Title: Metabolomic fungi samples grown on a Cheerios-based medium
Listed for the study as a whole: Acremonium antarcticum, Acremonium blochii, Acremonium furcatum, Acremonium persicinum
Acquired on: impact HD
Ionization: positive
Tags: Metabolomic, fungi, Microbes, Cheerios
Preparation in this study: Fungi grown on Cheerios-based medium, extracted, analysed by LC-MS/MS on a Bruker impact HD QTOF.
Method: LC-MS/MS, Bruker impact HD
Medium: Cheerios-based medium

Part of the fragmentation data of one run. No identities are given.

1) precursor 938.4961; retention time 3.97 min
major, over 20% | 485.2151	486.2167	503.2253	504.2289	921.4753
minor, up to 20% | 159.0939	255.1218	281.1448	291.1977	308.2243	419.2531	420.1923	480.2130	483.1881	501.2144	893.4762	903.4632	922.4509

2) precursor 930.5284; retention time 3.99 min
major, over 20% | 199.1083	312.1928	346.1772	397.2455	445.2455	446.2492
minor, up to 20% | 120.0814	313.1954	318.1821	347.1805	398.2499	447.2518	486.2934	487.2960	756.4294	757.4330	841.4811	842.4879

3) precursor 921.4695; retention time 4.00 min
major, over 20% | 485.2143	486.2164	503.2266
minor, up to 20% | 170.1199	241.0995	258.1226	275.2011	281.1511	292.2274	299.1366	308.2210	420.1893	421.2673	457.2213	467.2003	504.2295	905.4752	906.4743

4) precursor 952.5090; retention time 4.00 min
major, over 20% | 952.5103
minor, up to 20% | 199.1103	346.1786	347.1817	397.2495	445.2462	446.2477	447.2507	508.2773	835.4688	863.4655	881.4681	882.4715	934.5043

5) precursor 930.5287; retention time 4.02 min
major, over 20% | 199.1089	312.1920	346.1765	397.2456	445.2450	446.2481	485.2132
minor, up to 20% | 200.1102	318.1828	347.1803	398.2491	447.2546	486.2156	486.2911	503.2252	504.2276	756.4249	841.4807

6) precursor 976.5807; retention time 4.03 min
major, over 20% | 324.1924	338.2086	452.2516	537.3046	622.3557	623.3566	721.4255	722.4254	806.4774	807.4771	891.5280	976.5851
minor, up to 20% | 299.1714	325.1942	538.3064	551.3227	636.3713	892.5314

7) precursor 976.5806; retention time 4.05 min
major, over 20% | 324.1931	338.2091	537.3037	622.3564	623.3597	636.3732	721.4247	722.4261	806.4766	807.4814	891.5301	892.5325	976.5820
minor, up to 20% | 299.1727	452.2521	538.3049	551.3195	723.4287

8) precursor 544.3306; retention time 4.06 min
major, over 20% | 112.0755	140.0709	197.1303	211.1451	225.1238	239.1408	299.1724	324.1931	325.1892	338.2081	384.2242	398.2405	410.2403	469.2752	483.2949	495.2950	509.3111
minor, up to 20% | 214.1192

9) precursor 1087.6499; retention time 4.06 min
major, over 20% | 721.4238	806.4756	891.5295	1087.6493
minor, up to 20% | 324.1922	338.2081	452.2520	537.3043	538.3055	551.3181	622.3536	623.3583	636.3729	722.4271	807.4772	892.5321	976.5771	977.5831

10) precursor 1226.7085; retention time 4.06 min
major, over 20% | 1226.7091
minor, up to 20% | 623.3571	721.4186	722.4169	892.5382	893.5399	977.5961	978.5864	1109.6294	1110.6300

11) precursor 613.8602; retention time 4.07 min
major, over 20% | 72.0820	140.0709	211.1462	225.1250	229.1562	239.1395	324.1929	338.2094	372.2090	372.7100	414.7360	415.2368	421.7428	457.2601	457.7630	499.7870	555.3219	555.8239

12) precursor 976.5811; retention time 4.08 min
major, over 20% | 338.2086	551.3188	622.3566	636.3723	637.3739	721.4244	722.4275	806.4769	807.4794	891.5290	892.5339	976.5803
minor, up to 20% | 239.1401	299.1714	324.1930	466.2681	537.3035	552.3224

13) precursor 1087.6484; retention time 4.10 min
major, over 20% | 636.3702	721.4225	806.4761	891.5277	1087.6484
minor, up to 20% | 338.2090	466.2669	551.3181	552.3214	622.3527	637.3750	722.4263	723.4286	807.4808	808.4895	892.5345	976.5798	977.5866

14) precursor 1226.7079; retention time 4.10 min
major, over 20% | 1226.7080
minor, up to 20% | 807.4837	977.5889	1016.5758	1109.6198	1110.6344	1123.6361

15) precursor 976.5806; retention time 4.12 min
major, over 20% | 239.1394	338.2084	339.2137	466.2647	551.3184	636.3739	637.3749	721.4265	722.4283	806.4771	807.4796	891.5255	892.5275	976.5843
minor, up to 20% | 299.1714	537.3059	552.3231	622.3600

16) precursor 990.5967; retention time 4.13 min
major, over 20% | 338.2082	466.2687	551.3208	636.3724	637.3750	735.4397	736.4431	820.4915	821.4967	905.5444	906.5502	990.5984
minor, up to 20% | 239.1403	299.1716	339.2111	398.2399	552.3211	737.4446

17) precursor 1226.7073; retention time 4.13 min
major, over 20% | 1226.7086
minor, up to 20% | 123.0812	803.4295	1109.6345	1224.7554

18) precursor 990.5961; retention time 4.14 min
major, over 20% | 338.2081	466.2667	551.3192	636.3718	637.3747	735.4396	736.4432	820.4925	821.4943	905.5447	906.5460	990.5972
minor, up to 20% | 239.1402	299.1716	339.2112	398.2406	552.3216	737.4449

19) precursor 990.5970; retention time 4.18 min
major, over 20% | 338.2082	466.2664	551.3193	636.3716	637.3749	735.4396	736.4428	820.4921	821.4954	905.5450	990.5969
minor, up to 20% | 239.1399	299.1721	339.2116	398.2403	552.3223	737.4457	906.5483

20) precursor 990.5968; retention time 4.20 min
major, over 20% | 338.2083	466.2667	551.3195	552.3227	636.3715	637.3753	735.4400	736.4431	820.4928	821.4963	905.5437	990.5974
minor, up to 20% | 239.1402	299.1723	310.2137	339.2115	398.2413	906.5490

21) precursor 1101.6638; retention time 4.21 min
major, over 20% | 338.2082	551.3181	636.3709	735.4390	820.4940	905.5457	1101.6644
minor, up to 20% | 239.1398	466.2673	552.3226	637.3722	736.4426	737.4465	821.4980	822.4985	906.5518	990.5988	991.6071

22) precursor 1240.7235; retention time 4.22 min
major, over 20% | 1240.7242
minor, up to 20% | 350.1480	736.4373	759.3747	907.5510	991.5952	992.6023	1012.5851	1030.5797	1102.6675	1123.6383	1124.6527	1125.6501	1236.5383	1236.6643	1237.6699	1238.5298	1238.6646

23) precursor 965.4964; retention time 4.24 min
major, over 20% | 485.2155	486.2180	503.2261	504.2288
minor, up to 20% | 241.0981	258.1243	275.2009	281.1501	352.2497	403.2601	420.1898	457.2197	463.2807	487.2219	505.2310	947.4873	948.4802	965.4980

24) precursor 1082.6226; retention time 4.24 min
major, over 20% | 346.1775	397.2448	445.2459	446.2485	841.4802
minor, up to 20% | 199.1091	312.1942	318.1837	347.1791	468.2822	539.3221	638.3884	756.4319	757.4319	842.4868	912.5134	983.5518	1082.6230

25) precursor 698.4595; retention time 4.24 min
major, over 20% | 140.0713	197.1281	211.1445	225.1245	239.1396	296.1993	310.1762	324.1937	338.2080	420.3352	434.3508	435.3531	452.2500	537.3049	604.4562	622.3579	675.4914	689.5079

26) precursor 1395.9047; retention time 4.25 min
major, over 20% | 1395.9031
minor, up to 20% | 139.0069	420.1890	430.2537	452.2560	453.2540	472.2412	485.2300	486.2220	503.2213	504.2264	965.4426	965.4950	966.5023	987.4739	988.4724	1337.8142	1338.8278

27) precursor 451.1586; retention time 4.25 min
major, over 20% | 97.0657	123.0816	123.1152	136.0824	137.0573	157.1016	165.0905	179.1068	192.0267	193.0869	207.1001	209.0787	237.1117	251.1231	265.0950	422.2435	448.3229	449.2616

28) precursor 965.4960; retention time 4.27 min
major, over 20% | 485.2153	486.2176	503.2261
minor, up to 20% | 258.1257	275.2015	281.1501	292.2277	352.2499	403.2621	420.1889	457.2216	463.2812	467.2056	487.2210	504.2288	707.4082	947.4875	965.4939

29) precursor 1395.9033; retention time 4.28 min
major, over 20% | 1395.9021
minor, up to 20% | 316.2839	485.2119	503.2227	1337.8000	1338.8184	1339.8137

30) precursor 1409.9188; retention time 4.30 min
major, over 20% | 1409.9180

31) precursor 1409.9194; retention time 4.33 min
major, over 20% | 1409.9200

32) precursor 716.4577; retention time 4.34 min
major, over 20% | 716.4590
minor, up to 20% | 140.0718	211.1442	225.1239	239.1404	310.2139	324.1927	338.2096	339.2101	369.1877	434.3507	435.3543	519.4014	537.3055	604.4562	622.3547	689.5098	690.5092

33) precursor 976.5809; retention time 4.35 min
major, over 20% | 324.1926	338.2090	537.3039	551.3192	622.3570	636.3714	721.4244	722.4279	806.4758	807.4803	891.5297	892.5323	976.5826
minor, up to 20% | 452.2524	466.2677	538.3070	623.3586	637.3751

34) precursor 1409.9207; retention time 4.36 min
major, over 20% | 1409.9204

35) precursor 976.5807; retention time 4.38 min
major, over 20% | 324.1924	338.2086	537.3052	551.3202	622.3565	636.3718	637.3767	721.4250	722.4284	806.4767	807.4786	891.5280	892.5325	976.5823
minor, up to 20% | 239.1395	466.2675	552.3219	623.3596

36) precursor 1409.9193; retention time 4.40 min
major, over 20% | 1409.9188

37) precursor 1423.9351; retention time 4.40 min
major, over 20% | 1423.9355

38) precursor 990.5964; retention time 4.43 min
major, over 20% | 338.2087	466.2664	551.3193	636.3719	637.3745	735.4401	736.4432	820.4926	821.4951	905.5453	990.5975
minor, up to 20% | 239.1402	299.1726	339.2119	398.2400	552.3230	737.4460	906.5472

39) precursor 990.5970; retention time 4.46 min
major, over 20% | 338.2085	466.2667	551.3191	636.3721	637.3745	735.4398	736.4431	820.4929	821.4957	905.5450	990.5974
minor, up to 20% | 239.1401	299.1723	339.2121	398.2402	552.3216	737.4471	906.5493

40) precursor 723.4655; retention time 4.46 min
major, over 20% | 723.4659
minor, up to 20% | 140.0716	211.1458	239.1398	310.2126	338.2083	339.2100	434.3500	435.3540	551.3184	604.4542	636.3740	689.5077	690.5118

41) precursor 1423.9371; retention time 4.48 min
major, over 20% | 1423.9360

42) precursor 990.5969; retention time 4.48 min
major, over 20% | 338.2087	466.2668	551.3193	552.3230	636.3722	637.3744	735.4407	736.4432	820.4922	821.4962	905.5464	906.5480	990.5971
minor, up to 20% | 239.1397	299.1720	339.2115	398.2415	737.4453

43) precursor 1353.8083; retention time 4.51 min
major, over 20% | 1353.8077
minor, up to 20% | 551.3224	636.3713	637.3766	685.3937	685.8960	735.4400	736.4427	820.4891	821.4954	905.5446	906.5472	990.5996	991.6010	992.6035	1101.6683	1102.6714	1103.6697

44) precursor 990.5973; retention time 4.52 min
major, over 20% | 338.2088	466.2664	551.3197	636.3722	637.3749	735.4404	736.4432	820.4937	821.4977	905.5474	990.6002
minor, up to 20% | 239.1390	299.1735	339.2112	552.3209	737.4463	822.4988	906.5480

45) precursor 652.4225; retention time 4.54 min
major, over 20% | 140.0711	211.1448	239.1403	324.1934	338.2091	339.2118	483.2933	594.3627
minor, up to 20% | 240.1427	299.1728	310.2141	384.2255	398.2411	410.2411	469.2783	509.3093	568.3448	580.3466

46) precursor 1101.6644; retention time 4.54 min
major, over 20% | 636.3733	735.4406	820.4941	905.5446	1101.6656
minor, up to 20% | 338.2085	339.2111	466.2677	551.3190	552.3211	637.3745	736.4429	737.4427	821.4951	822.5010	906.5476	990.5933	991.6010

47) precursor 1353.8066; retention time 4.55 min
major, over 20% | 1353.8077
minor, up to 20% | 485.2161	503.2272	551.3172	636.3705	735.4365	736.4433	820.4991	821.4973	891.4985	905.5372	906.5513	932.4844	990.6000	991.6031	1101.6630	1102.6720	1103.6769

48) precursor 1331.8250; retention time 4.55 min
major, over 20% | 338.2091	551.3204	636.3743	637.3767	735.4416	736.4427	820.4937	821.4980	905.5466	906.5487	990.5977	991.6027	1101.6647	1102.6699
minor, up to 20% | 992.6055	1103.6683	1327.8182	1328.8197

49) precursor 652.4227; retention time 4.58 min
major, over 20% | 140.0711	211.1450	239.1402	310.2137	324.1915	338.2093	384.2259	469.2777
minor, up to 20% | 299.1735	339.2124	398.2377	410.2408	483.2939	495.2908	509.3090	568.3483	580.3446	594.3632

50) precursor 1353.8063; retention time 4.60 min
major, over 20% | 1353.8064
minor, up to 20% | 338.2065	636.3692	637.3748	685.3897	685.8944	735.4385	736.4409	737.4390	820.4914	821.4968	905.5446	906.5410	990.5916	991.5994	992.5988	1102.6664	1103.6722

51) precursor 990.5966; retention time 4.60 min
major, over 20% | 338.2083	466.2663	551.3194	552.3224	636.3717	637.3755	735.4394	736.4429	820.4927	821.4940	905.5442	990.5968
minor, up to 20% | 239.1390	339.2105	398.2410	638.3771	822.4966	906.5503

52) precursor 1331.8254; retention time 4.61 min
major, over 20% | 338.2079	551.3196	636.3717	735.4399	736.4432	820.4920	821.4940	905.5452	906.5483	990.5969	991.6014	1101.6649	1102.6682
minor, up to 20% | 552.3207	637.3744	822.4954	992.6021	1103.6682

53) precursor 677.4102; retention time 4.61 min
major, over 20% | 140.0711	199.1086	211.1449	239.1402	338.2092	346.1774	364.2227	379.2148	421.7439	422.2439	464.2704	464.7705	562.3306	562.8298
minor, up to 20% | 279.1352	339.2134	445.2425	563.3347

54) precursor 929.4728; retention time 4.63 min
major, over 20% | 929.4729
minor, up to 20% | 205.0708	253.1970	277.2177	294.2420	473.2251	473.7271	474.2292	481.2068	485.2163	486.2193	503.2250	504.2294	505.2309	926.4617	926.9678	927.4702	927.9677

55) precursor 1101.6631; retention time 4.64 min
major, over 20% | 636.3695	735.4385	820.4911	905.5463	1101.6654
minor, up to 20% | 338.2083	339.2103	398.2423	466.2704	551.3187	552.3237	637.3737	736.4424	821.4918	906.5433	907.5480	990.6003	991.6061

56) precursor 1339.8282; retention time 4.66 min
major, over 20% | 1339.8276
minor, up to 20% | 678.4059	678.9055	991.5986	1337.8081

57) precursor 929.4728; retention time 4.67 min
major, over 20% | 929.4733
minor, up to 20% | 181.0856	195.0998	199.1075	205.0729	229.1542	239.1365	243.1708	277.1570	338.2094	346.1781	399.2224	445.2426	446.2476	468.2943	473.2245	486.2133	638.3842

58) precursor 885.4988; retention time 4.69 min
major, over 20% | 130.0863	199.1082	346.1776	445.2451	446.2479	636.3709
minor, up to 20% | 120.0820	183.1135	312.1933	318.1832	347.1812	360.1933	397.2475	468.2850	637.3745	638.3856	654.3818	841.4833

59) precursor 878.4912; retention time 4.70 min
major, over 20% | 130.0860	199.1079	318.1821	346.1770	347.1800	431.2292	445.2451	446.2483	539.3198	638.3871
minor, up to 20% | 120.0806	183.1141	332.1623	362.1710	397.2444	639.3923	874.9550	875.4512

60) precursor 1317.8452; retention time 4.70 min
major, over 20% | 338.2083	551.3189	636.3723	637.3772	735.4399	736.4412	820.4921	821.4935	905.5444	906.5441	990.5961	991.6024	992.6072	1101.6641	1102.6696	1103.6732
minor, up to 20% | 466.2677	822.4946

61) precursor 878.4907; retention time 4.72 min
major, over 20% | 130.0867	199.1082	346.1771	445.2455	446.2480	624.3719	625.3749
minor, up to 20% | 183.1135	312.1924	318.1822	347.1804	376.1875	397.2458	539.3187	558.2928	603.3144	756.4297	841.4793

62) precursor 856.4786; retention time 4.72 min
major, over 20% | 199.1091	346.1762	445.2457	539.3203	624.3729
minor, up to 20% | 116.0714	120.0802	261.1254	318.1830	347.1796	397.2463	431.2328	446.2510	540.3181	573.3035	625.3754	638.3904	841.4810

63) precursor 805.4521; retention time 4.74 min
major, over 20% | 199.1076	201.1243	346.1768	445.2443	539.3196	624.3728
minor, up to 20% | 202.1285	312.1933	318.1819	347.1787	397.2457	446.2472	468.2801	540.3234	625.3777	638.3877	639.3887	756.4283

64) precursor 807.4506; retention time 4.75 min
major, over 20% | 199.1085	201.1239	346.1772	445.2455	539.3188	624.3717
minor, up to 20% | 120.0813	202.1271	312.1921	318.1821	347.1805	397.2453	431.2288	446.2478	468.2816	540.3219	625.3746	756.4277

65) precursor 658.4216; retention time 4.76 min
major, over 20% | 140.0711	211.1450	239.1400	261.1243	338.2082	360.1926	398.2399	457.2449	483.2949	509.3077	542.2978	568.3459	594.3602
minor, up to 20% | 299.1723	310.2131	326.2456	339.2118	361.1956

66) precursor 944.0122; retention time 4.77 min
major, over 20% | 277.1223	277.1555	346.1768	360.1923	445.2457	446.2469	542.2972	624.3718
minor, up to 20% | 199.1080	263.1416	278.1266	318.1824	347.1797	397.2452	459.2281	756.4214	841.4828	912.5195

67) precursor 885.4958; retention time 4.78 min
major, over 20% | 199.1086	318.1828	346.1771	347.1797	445.2455	446.2480	638.3874
minor, up to 20% | 120.0813	130.0867	183.1130	360.1923	376.1875	397.2451	447.2518	539.3191	639.3893	679.3432	680.3448

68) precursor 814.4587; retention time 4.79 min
major, over 20% | 199.1084	201.1243	318.1826	346.1769	397.2449	445.2457	539.3192	638.3875	639.3914
minor, up to 20% | 120.0814	202.1274	312.1934	347.1812	360.1923	431.2300	446.2481	468.2810	540.3218

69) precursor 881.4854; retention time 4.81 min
major, over 20% | 199.1087	346.1771	360.1927	445.2455	446.2480	679.3421
minor, up to 20% | 155.1185	183.1141	261.1243	318.1823	347.1799	397.2456	552.8090	609.3325	638.3871	680.3448	732.4004	732.9011

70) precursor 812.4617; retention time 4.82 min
major, over 20% | 199.1082	201.1240	318.1845	346.1771	397.2457	445.2445	539.3189	638.3875	639.3916
minor, up to 20% | 120.0811	312.1923	327.2036	347.1800	360.1949	431.2310	446.2532	468.2842	540.3234

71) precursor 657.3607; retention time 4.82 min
major, over 20% | 72.0819	140.0708	211.1456	233.1282	239.1402	261.1253	299.1720	338.2091	360.1931	361.1949	384.2217	398.2396	410.2401	457.2455	483.2931	509.3105	568.3458	594.3625

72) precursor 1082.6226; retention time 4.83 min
major, over 20% | 199.1083	346.1776	397.2458	445.2451	446.2484
minor, up to 20% | 312.1939	318.1824	347.1805	468.2800	539.3169	638.3884	756.4245	757.4255	841.4787	842.4886	912.5202	983.5525	1082.6230

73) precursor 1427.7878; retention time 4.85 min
major, over 20% | 346.1768	397.2462	445.2455	446.2486	756.4279	841.4806	983.5547	1068.6064	1069.6101
minor, up to 20% | 468.2832	539.3201	624.3727	757.4306	842.4854	912.5192	913.5219	984.5588	1070.6129

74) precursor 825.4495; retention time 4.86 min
major, over 20% | 199.1086	201.1243	346.1773	445.2457	446.2489	638.3881
minor, up to 20% | 120.0812	202.1273	312.1933	318.1820	347.1808	360.1929	397.2455	468.2826	539.3193	540.3221	582.2900	639.3905
